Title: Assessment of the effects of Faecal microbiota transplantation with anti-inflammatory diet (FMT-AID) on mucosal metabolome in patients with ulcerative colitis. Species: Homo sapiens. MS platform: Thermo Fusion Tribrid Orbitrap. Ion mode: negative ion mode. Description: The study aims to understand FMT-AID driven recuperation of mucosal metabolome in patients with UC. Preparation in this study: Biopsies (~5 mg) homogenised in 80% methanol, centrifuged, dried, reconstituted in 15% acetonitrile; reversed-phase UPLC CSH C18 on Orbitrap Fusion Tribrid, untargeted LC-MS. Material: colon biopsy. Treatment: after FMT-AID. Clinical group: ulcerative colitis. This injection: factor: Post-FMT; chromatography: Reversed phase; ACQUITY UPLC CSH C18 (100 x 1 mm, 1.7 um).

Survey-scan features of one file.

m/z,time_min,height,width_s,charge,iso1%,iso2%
206.046,5.82,2.2e4,11,-,-,-
258.038,5.82,2.0e4,7,-,-,-
561.268,5.82,1.5e4,7,-,-,-
445.194,5.82,9.0e3,9,-,-,-
385.210,5.82,8.7e3,9,-,-,-
115.003,5.82,6.6e3,25,-,-,-
477.566,5.85,2.5e4,139,-,-,-
350.136,5.85,1.6e4,9,-,-,-
560.269,5.85,1.4e4,11,-,-,-
588.300,5.85,1.4e4,7,-,-,-
387.189,5.85,1.3e4,11,-,-,-
188.002,5.85,1.1e4,16,-,-,-
394.139,5.85,1.0e4,9,-,-,-
248.900,5.85,1.0e4,112,-,-,-
380.147,5.85,8.5e3,7,-,-,-
446.574,5.85,8.4e3,51,-,-,-
208.934,5.85,7.2e3,23,-,-,-
184.950,5.85,6.9e3,14,-,-,-
202.018,5.88,4.4e4,25,-,-,-
152.978,5.88,3.8e4,291,-,-,-
91.014,5.88,3.5e4,12,-,-,-
584.378,5.88,2.6e4,11,-,-,-
413.204,5.88,1.0e4,20,-,-,-
178.051,5.88,5.5e3,14,-,-,-
90.994,5.91,4.8e4,11,-,-,-
684.304,5.91,4.4e4,9,1,43,-
230.013,5.91,3.6e4,133,-,-,-
91.012,5.91,2.8e4,12,-,-,-
89.015,5.91,1.3e4,59,-,-,-
328.188,5.91,1.1e4,7,-,-,-
169.051,5.91,1.0e4,190,-,-,-
497.569,5.91,9.7e3,83,-,-,-
91.235,5.91,9.4e3,32,-,-,-
116.914,5.91,9.2e3,53,-,-,-
112.972,5.91,8.6e3,53,-,-,-
496.242,5.91,8.5e3,11,-,-,-
127.004,5.91,7.5e3,46,-,-,-
232.945,5.91,7.5e3,44,-,-,-
200.056,5.91,7.3e3,20,-,-,-
410.157,5.93,6.5e4,9,-,-,-
681.285,5.93,6.4e4,9,1,36,-
656.363,5.93,2.8e4,12,1,36,-
180.030,5.93,1.9e4,350,-,-,-
169.098,5.93,1.4e4,14,-,-,-
142.087,5.93,1.2e4,14,-,-,-
242.176,5.93,1.1e4,224,-,-,-
583.271,5.93,1.1e4,7,-,-,-
283.893,5.93,8.2e3,99,-,-,-
233.947,5.93,7.3e3,82,-,-,-
221.082,5.93,7.3e3,12,-,-,-
226.996,5.93,6.5e3,44,-,-,-
189.077,5.96,1.6e4,18,-,-,-
230.997,5.96,1.5e4,101,-,-,-
648.300,5.96,1.4e4,7,-,-,-
369.178,5.96,1.2e4,11,-,-,-
330.029,5.96,1.0e4,130,-,-,-
379.163,5.96,9.4e3,7,-,-,-
510.257,5.96,8.2e3,9,-,-,-
254.991,5.96,7.4e3,43,-,-,-
422.942,5.96,6.4e3,23,-,-,-
423.002,5.96,5.8e3,16,-,-,-
250.033,5.99,5.5e4,7,-,-,-
324.193,5.99,2.7e4,11,-,-,-
349.099,5.99,2.4e4,9,-,-,-
343.083,5.99,2.4e4,9,-,-,-
328.152,5.99,2.2e4,11,-,-,-
272.015,5.99,2.0e4,7,-,-,-
312.004,5.99,2.0e4,7,-,-,-
342.167,5.99,1.9e4,11,-,-,-
241.119,5.99,1.6e4,9,-,-,-
336.120,5.99,1.5e4,7,-,-,-
359.055,5.99,1.3e4,7,-,-,-
175.098,5.99,1.1e4,16,-,-,-
222.950,5.99,9.6e3,7,-,-,-
628.057,5.99,9.1e3,92,-,-,-
171.947,5.99,8.6e3,107,-,-,-
169.014,5.99,6.7e3,27,-,-,-
121.944,5.99,5.7e3,9,-,-,-
183.066,6.02,1.7e4,20,-,-,-
127.076,6.02,1.0e4,23,-,-,-
176.035,6.02,9.7e3,44,-,-,-
299.919,6.02,8.4e3,176,-,-,-
394.125,6.02,8.2e3,30,-,-,-
196.062,6.02,7.2e3,41,-,-,-
359.871,6.02,7.0e3,91,-,-,-
490.817,6.02,6.0e3,30,-,-,-
335.891,6.05,5.4e4,131,-,-,-
113.061,6.05,8.5e3,55,-,-,-
371.194,6.05,6.4e3,20,-,-,-
701.421,6.08,1.8e4,11,-,-,-
660.275,6.08,1.6e4,7,-,-,-
355.199,6.08,1.4e4,9,-,-,-
356.183,6.08,1.2e4,11,-,-,-
221.057,6.08,1.1e4,105,-,-,-
193.952,6.08,1.0e4,234,-,-,-
469.591,6.08,1.0e4,39,-,-,-
236.927,6.08,1.0e4,147,-,-,-
718.291,6.08,9.8e3,12,-,-,-
368.012,6.08,9.0e3,20,-,-,-
427.220,6.08,8.9e3,9,-,-,-
148.939,6.08,7.7e3,75,-,-,-
420.251,6.08,6.1e3,48,-,-,-
73.970,6.08,5.3e3,11,-,-,-
323.125,6.11,1.9e4,9,-,-,-
139.040,6.11,1.5e4,34,-,-,-
428.288,6.11,1.2e4,9,-,-,-
279.099,6.11,1.1e4,7,-,-,-
385.209,6.11,7.8e3,7,-,-,-
257.007,6.11,7.6e3,59,-,-,-
288.053,6.14,1.6e4,7,-,-,-
199.007,6.14,1.1e4,201,-,-,-
387.225,6.14,1.0e4,9,-,-,-
540.268,6.14,8.9e3,9,-,-,-
746.286,6.14,8.1e3,9,-,-,-
899.449,6.14,8.1e3,9,-,-,-
217.108,6.14,7.5e3,21,-,-,-
109.029,6.14,5.5e3,14,-,-,-
371.901,6.17,2.0e4,126,-,-,-
446.072,6.17,2.0e4,126,-,-,-
295.140,6.17,1.7e4,7,-,-,-
115.003,6.17,7.2e3,46,-,-,-
187.942,6.17,6.6e3,20,-,-,-
175.061,6.17,6.5e3,25,-,-,-
145.942,6.17,6.0e3,23,-,-,-
256.955,6.20,3.6e4,197,-,-,-
229.874,6.20,1.8e4,89,-,-,-
166.924,6.20,1.5e4,146,-,-,-
601.254,6.20,1.5e4,7,-,-,-
89.034,6.20,1.1e4,117,-,-,-
701.383,6.20,8.2e3,9,-,-,-
112.004,6.20,7.9e3,60,-,-,-
156.895,6.20,6.8e3,18,-,-,-
206.046,6.23,9.6e4,9,-,-,-
178.051,6.23,9.1e4,11,-,-,-
411.127,6.23,4.6e4,9,-,-,-
149.024,6.23,2.1e4,338,-,-,-
428.215,6.23,1.3e4,11,-,-,-
202.054,6.23,9.3e3,14,-,-,-
174.961,6.23,8.5e3,34,-,-,-
268.869,6.23,7.7e3,75,-,-,-
437.849,6.23,7.4e3,35,-,-,-
151.007,6.23,6.7e3,18,-,-,-
320.886,6.23,6.2e3,12,-,-,-
206.973,6.26,3.3e4,220,-,-,-
289.886,6.26,1.6e4,131,-,-,-
201.077,6.26,1.6e4,37,-,-,-
787.458,6.26,1.4e4,7,-,-,-
700.379,6.26,9.9e3,18,-,-,-
421.884,6.26,7.8e3,35,-,-,-
90.908,6.26,6.4e3,124,-,-,-
121.944,6.26,5.9e3,23,-,-,-
393.123,6.29,2.8e4,78,-,-,-
119.947,6.29,2.1e4,117,-,-,-
413.204,6.29,1.5e4,11,-,-,-
489.572,6.29,1.5e4,85,-,-,-
211.061,6.29,1.3e4,142,-,-,-
367.937,6.29,9.8e3,9,-,-,-
200.986,6.29,6.6e3,39,-,-,-
155.071,6.29,6.6e3,34,-,-,-
246.968,6.29,6.4e3,14,-,-,-
315.096,6.32,5.6e4,9,-,-,-
172.098,6.32,3.2e4,16,-,-,-
299.950,6.32,2.1e4,12,-,-,-
305.967,6.32,2.0e4,11,-,-,-
460.108,6.32,1.3e4,69,-,-,-
136.040,6.32,1.1e4,281,-,-,-
233.103,6.32,1.1e4,7,-,-,-
320.075,6.32,1.1e4,9,-,-,-
142.929,6.32,8.7e3,50,-,-,-
305.018,6.32,8.1e3,23,-,-,-
180.016,6.32,6.1e3,20,-,-,-
203.093,6.35,3.4e4,9,-,-,-
254.969,6.35,2.0e4,9,-,-,-
450.080,6.35,1.5e4,87,-,-,-
112.987,6.35,1.1e4,51,-,-,-
376.086,6.35,1.0e4,222,-,-,-
219.931,6.35,8.6e3,94,-,-,-
237.908,6.35,7.1e3,37,-,-,-
424.122,6.38,4.0e4,11,-,-,-
263.104,6.38,2.5e4,11,-,-,-
381.215,6.38,1.6e4,12,-,-,-
414.214,6.38,1.5e4,7,-,-,-
616.295,6.38,1.4e4,7,-,-,-
159.103,6.38,8.1e3,96,-,-,-
396.891,6.38,6.9e3,14,-,-,-
166.014,6.38,5.4e3,12,-,-,-
606.075,6.41,9.6e4,231,-,-,-
287.107,6.41,4.6e4,14,-,-,-
91.013,6.41,4.4e4,14,-,-,-
170.082,6.41,2.0e4,12,-,-,-
375.878,6.41,1.4e4,117,-,-,-
324.529,6.41,1.4e4,211,-,-,-
222.950,6.41,1.1e4,39,-,-,-
232.945,6.41,7.0e3,12,-,-,-
289.934,6.41,7.0e3,7,-,-,-
284.991,6.41,6.6e3,32,-,-,-
129.976,6.44,7.5e4,123,-,-,-
178.978,6.44,5.2e4,226,-,-,-
157.012,6.44,4.9e4,332,-,-,-
146.961,6.44,4.2e4,332,-,-,-
